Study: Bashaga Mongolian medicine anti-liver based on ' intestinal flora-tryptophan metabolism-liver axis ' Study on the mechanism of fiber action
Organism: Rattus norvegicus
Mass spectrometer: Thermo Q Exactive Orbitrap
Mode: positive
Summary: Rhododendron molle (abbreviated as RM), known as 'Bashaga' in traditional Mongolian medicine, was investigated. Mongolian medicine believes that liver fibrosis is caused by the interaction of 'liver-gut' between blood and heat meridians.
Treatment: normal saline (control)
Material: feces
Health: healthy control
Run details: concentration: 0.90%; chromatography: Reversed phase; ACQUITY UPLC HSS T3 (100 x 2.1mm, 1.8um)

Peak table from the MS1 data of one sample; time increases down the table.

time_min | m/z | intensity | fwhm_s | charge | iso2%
4.40 | 943.5262 | 5.6e5 | 7 | - | -
4.40 | 403.3530 | 5.6e5 | 9 | - | -
4.40 | 362.3267 | 5.2e5 | 9 | - | -
4.40 | 387.2743 | 4.4e5 | 9 | - | -
4.40 | 442.2801 | 4.0e5 | 9 | - | -
4.40 | 489.3209 | 3.3e5 | 29 | 1 | -
4.40 | 395.2412 | 3.1e5 | 31 | - | -
4.40 | 471.3108 | 3.0e5 | 26 | 1 | -
4.40 | 427.3549 | 2.4e5 | 15 | - | -
4.40 | 384.2379 | 2.3e5 | 20 | - | -
4.40 | 545.3451 | 2.2e5 | 31 | - | -
4.40 | 411.3260 | 2.1e5 | 20 | - | -
4.40 | 461.3267 | 2.1e5 | 40 | - | -
4.40 | 174.9537 | 2.0e5 | 52 | - | -
4.40 | 385.2738 | 1.7e5 | 46 | - | -
4.40 | 144.1385 | 1.6e5 | 48 | - | -
4.40 | 155.9874 | 1.4e5 | 31 | - | -
4.40 | 375.2158 | 1.3e5 | 26 | - | -
4.40 | 422.2905 | 1.1e5 | 13 | - | -
4.40 | 473.2901 | 1.1e5 | 20 | - | -
4.40 | 200.9727 | 1.1e5 | 131 | - | -
4.40 | 517.3147 | 9.7e4 | 13 | - | -
4.40 | 203.1068 | 8.5e4 | 18 | - | -
4.43 | 151.0756 | 9.2e5 | 9 | - | -
4.43 | 136.0218 | 5.7e5 | 18 | - | -
4.43 | 247.1331 | 4.8e5 | 9 | - | -
4.43 | 459.3475 | 2.5e5 | 22 | - | -
4.43 | 253.2164 | 2.3e5 | 9 | - | -
4.47 | 315.2532 | 1.4e6 | 11 | 1 | -
4.47 | 358.1684 | 1.4e6 | 9 | - | -
4.47 | 149.1327 | 1.3e6 | 11 | - | -
4.47 | 227.1643 | 1.3e6 | 7 | - | -
4.47 | 333.2637 | 1.0e6 | 13 | - | -
4.47 | 303.1706 | 6.1e5 | 11 | - | -
4.47 | 371.1064 | 5.5e5 | 7 | - | -
4.47 | 367.1318 | 4.9e5 | 9 | - | -
4.47 | 411.3588 | 4.6e5 | 9 | - | -
4.47 | 441.3370 | 3.6e5 | 26 | 1 | -
4.47 | 490.2919 | 2.9e5 | 13 | - | -
4.47 | 213.1486 | 2.6e5 | 11 | - | -
4.47 | 351.1595 | 2.5e5 | 13 | - | -
4.47 | 328.1052 | 2.4e5 | 9 | - | -
4.47 | 305.1751 | 2.0e5 | 15 | - | -
4.47 | 148.1334 | 1.9e5 | 29 | - | -
4.47 | 186.2220 | 1.8e5 | 9 | - | -
4.47 | 470.2757 | 1.7e5 | 22 | - | -
4.47 | 243.1380 | 1.7e5 | 9 | - | -
4.47 | 530.3901 | 1.3e5 | 9 | - | -
4.47 | 365.1951 | 1.3e5 | 13 | - | -
4.47 | 143.1069 | 1.1e5 | 24 | - | -
4.47 | 217.1954 | 1.0e5 | 13 | - | -
4.47 | 132.1022 | 9.8e4 | 29 | - | -
4.47 | 221.1173 | 9.7e4 | 13 | - | -
4.47 | 114.9655 | 9.2e4 | 77 | - | -
4.47 | 128.0709 | 8.4e4 | 22 | - | -
4.51 | 442.3014 | 1.6e6 | 11 | 1 | -
4.51 | 595.3490 | 1.2e6 | 20 | 1 | -
4.51 | 355.2956 | 8.0e5 | 9 | - | -
4.51 | 347.2583 | 5.8e5 | 13 | - | -
4.51 | 373.3062 | 4.8e5 | 9 | - | -
4.51 | 325.2740 | 3.9e5 | 13 | - | -
4.51 | 425.2753 | 3.0e5 | 9 | - | -
4.51 | 383.2771 | 2.5e5 | 13 | - | -
4.51 | 255.2109 | 2.4e5 | 13 | - | -
4.51 | 231.1593 | 2.3e5 | 9 | - | -
4.51 | 328.1424 | 2.3e5 | 11 | - | -
4.51 | 261.2215 | 2.2e5 | 15 | - | -
4.51 | 387.1829 | 1.7e5 | 13 | - | -
4.51 | 111.0809 | 1.1e5 | 24 | - | -
4.51 | 115.0758 | 1.1e5 | 70 | - | -
4.51 | 415.2844 | 1.0e5 | 26 | - | -
4.54 | 259.0968 | 9.9e5 | 9 | - | -
4.54 | 271.1155 | 8.5e5 | 9 | - | -
4.54 | 323.1839 | 4.2e5 | 11 | - | -
4.54 | 447.2569 | 3.9e5 | 9 | - | -
4.54 | 482.3305 | 3.6e5 | 11 | - | -
4.54 | 197.0812 | 2.9e5 | 9 | - | -
4.54 | 272.2586 | 2.4e5 | 9 | - | -
4.54 | 237.1851 | 2.2e5 | 15 | - | -
4.54 | 354.2496 | 2.2e5 | 11 | - | -
4.54 | 289.2528 | 1.6e5 | 24 | - | -
4.54 | 130.1543 | 1.3e5 | 44 | - | -
4.54 | 478.3384 | 1.1e5 | 9 | - | -
4.54 | 201.1639 | 1.1e5 | 18 | - | -
4.54 | 121.0652 | 1.0e5 | 26 | - | -
4.54 | 144.1750 | 9.0e4 | 24 | - | -
4.58 | 361.2852 | 1.5e6 | 11 | 1 | -
4.58 | 379.2957 | 7.3e5 | 13 | 1 | -
4.58 | 354.2127 | 3.1e5 | 9 | - | -
4.58 | 349.3217 | 2.8e5 | 9 | - | -
4.58 | 473.3632 | 2.4e5 | 13 | - | -
4.58 | 437.3418 | 1.9e5 | 11 | - | -
4.58 | 359.2043 | 1.2e5 | 11 | - | -
4.58 | 431.2792 | 1.1e5 | 33 | - | -
4.58 | 109.5158 | 1.0e5 | 28 | - | -
4.62 | 473.3268 | 8.1e5 | 11 | 1 | -
4.62 | 288.2900 | 6.6e5 | 17 | - | -
4.62 | 285.6646 | 4.1e5 | 13 | - | -
4.62 | 427.3212 | 3.9e5 | 11 | - | -
4.62 | 455.3161 | 3.7e5 | 11 | 1 | -
4.62 | 363.2168 | 3.7e5 | 13 | - | -
4.62 | 630.3333 | 3.1e5 | 9 | - | -
4.62 | 441.3732 | 2.9e5 | 9 | - | -
4.62 | 439.3576 | 2.7e5 | 11 | - | -
4.62 | 487.3048 | 2.3e5 | 31 | - | -
4.62 | 457.3682 | 2.1e5 | 11 | - | -
4.62 | 112.5199 | 2.1e5 | 9 | - | -
4.62 | 409.3103 | 1.6e5 | 13 | - | -
4.62 | 401.2317 | 1.1e5 | 26 | - | -
4.65 | 275.2009 | 6.5e5 | 11 | 1 | -
4.65 | 258.2431 | 5.1e5 | 13 | - | -
4.65 | 237.1487 | 3.9e5 | 35 | - | -
4.65 | 307.2633 | 3.1e5 | 24 | - | -
4.65 | 635.2880 | 2.8e5 | 11 | - | -
4.65 | 544.3700 | 1.8e5 | 6 | - | -
4.65 | 201.2355 | 1.3e5 | 15 | - | -
4.65 | 718.4218 | 1.2e5 | 13 | - | -
4.65 | 244.2637 | 1.1e5 | 20 | - | -
4.65 | 528.3172 | 1.1e5 | 15 | - | -
4.65 | 166.9833 | 1.0e5 | 66 | - | -
4.65 | 115.0952 | 1.0e5 | 28 | - | -
4.65 | 339.2169 | 9.9e4 | 15 | - | -
4.65 | 263.2007 | 9.6e4 | 18 | - | -
4.69 | 163.0392 | 3.4e5 | 11 | - | -
4.69 | 383.3271 | 1.5e5 | 22 | - | -
4.72 | 242.2844 | 1.8e6 | 11 | 1 | -
4.72 | 333.2426 | 3.4e5 | 13 | - | -
4.72 | 363.2532 | 2.3e5 | 7 | - | -
4.72 | 203.9714 | 1.8e5 | 44 | - | -
4.72 | 113.0714 | 1.5e5 | 13 | - | -
4.72 | 269.2113 | 1.4e5 | 9 | - | -
4.72 | 130.5219 | 9.0e4 | 33 | - | -
4.76 | 378.3117 | 6.7e5 | 9 | - | -
4.76 | 251.1643 | 2.7e5 | 13 | - | -
4.76 | 460.3278 | 1.6e5 | 15 | - | -
4.76 | 439.2542 | 1.5e5 | 11 | - | -
4.76 | 457.2827 | 1.4e5 | 9 | - | -
4.76 | 723.3760 | 9.6e4 | 11 | - | -
4.80 | 387.2531 | 1.1e6 | 11 | 1 | -
4.80 | 165.0913 | 6.9e5 | 9 | - | -
4.80 | 354.1913 | 6.0e5 | 9 | - | -
4.80 | 130.0655 | 2.6e5 | 9 | - | -
4.80 | 127.1121 | 1.5e5 | 9 | - | -
4.80 | 500.3226 | 1.3e5 | 26 | - | -
4.80 | 526.2859 | 8.4e4 | 15 | - | -
4.83 | 405.2638 | 8.3e5 | 9 | - | -
4.83 | 316.2849 | 5.8e5 | 11 | 1 | -
4.83 | 255.1340 | 5.3e5 | 9 | - | -
4.83 | 480.3538 | 4.4e5 | 9 | - | -
4.83 | 323.2582 | 4.3e5 | 15 | 1 | -
4.83 | 421.3098 | 2.5e5 | 17 | - | -
4.83 | 381.2618 | 1.8e5 | 39 | - | -
4.83 | 482.3307 | 1.7e5 | 9 | - | -
4.83 | 147.0807 | 1.0e5 | 18 | - | -
4.83 | 130.1636 | 9.9e4 | 48 | - | -
4.87 | 382.2223 | 1.7e5 | 11 | - | -
4.87 | 163.0756 | 8.4e4 | 37 | - | -
4.91 | 457.3316 | 1.3e6 | 18 | 1 | -
4.91 | 423.3221 | 5.5e5 | 11 | - | -
4.91 | 123.0798 | 3.6e5 | 13 | - | -
4.91 | 223.0968 | 1.7e5 | 9 | - | -
4.94 | 313.2375 | 1.5e6 | 13 | 1 | -
4.94 | 439.3210 | 7.2e5 | 22 | 1 | -
4.94 | 309.2790 | 6.3e5 | 11 | 1 | -
4.94 | 413.3740 | 4.4e5 | 9 | - | -
4.94 | 475.3424 | 3.2e5 | 13 | 1 | -
4.94 | 593.3332 | 2.5e5 | 11 | - | -
4.94 | 367.2823 | 1.6e5 | 13 | - | -
4.94 | 121.0288 | 1.5e5 | 55 | - | -
4.94 | 341.2689 | 1.4e5 | 18 | - | -
4.94 | 211.1694 | 1.3e5 | 9 | - | -
4.94 | 231.1384 | 1.0e5 | 11 | - | -
4.94 | 393.3145 | 9.1e4 | 15 | - | -
4.98 | 256.3001 | 1.8e6 | 9 | - | -
4.98 | 295.2271 | 1.7e6 | 15 | 1 | -
4.98 | 595.3492 | 1.4e6 | 9 | 1 | -
4.98 | 353.2302 | 1.3e6 | 13 | 1 | -
4.98 | 228.1961 | 9.4e5 | 11 | 1 | -
4.98 | 423.3623 | 6.1e5 | 11 | - | -
4.98 | 425.3417 | 4.6e5 | 13 | 1 | -
4.98 | 232.1334 | 4.3e5 | 9 | - | -
4.98 | 439.3573 | 3.6e5 | 11 | - | -
4.98 | 505.2986 | 3.5e5 | 11 | - | -
4.98 | 443.3525 | 3.4e5 | 20 | 1 | -
4.98 | 385.2376 | 3.3e5 | 13 | 1 | -
4.98 | 483.3168 | 3.2e5 | 11 | - | -
4.98 | 250.1779 | 2.7e5 | 9 | - | -
4.98 | 200.2298 | 2.7e5 | 15 | - | -
4.98 | 193.1591 | 2.2e5 | 13 | - | -
4.98 | 600.2865 | 1.7e5 | 11 | - | -
4.98 | 421.3470 | 1.5e5 | 22 | - | -
4.98 | 482.3477 | 1.3e5 | 20 | - | -
4.98 | 237.1852 | 1.3e5 | 17 | - | -
4.98 | 407.3309 | 1.3e5 | 17 | - | -
4.98 | 197.0011 | 9.9e4 | 17 | - | -
4.98 | 197.1175 | 9.8e4 | 13 | - | -
4.98 | 114.9675 | 9.5e4 | 20 | - | -
5.02 | 363.3009 | 1.0e6 | 11 | 1 | -
5.02 | 123.0407 | 6.9e5 | 55 | - | -
5.02 | 381.3119 | 4.0e5 | 11 | - | -
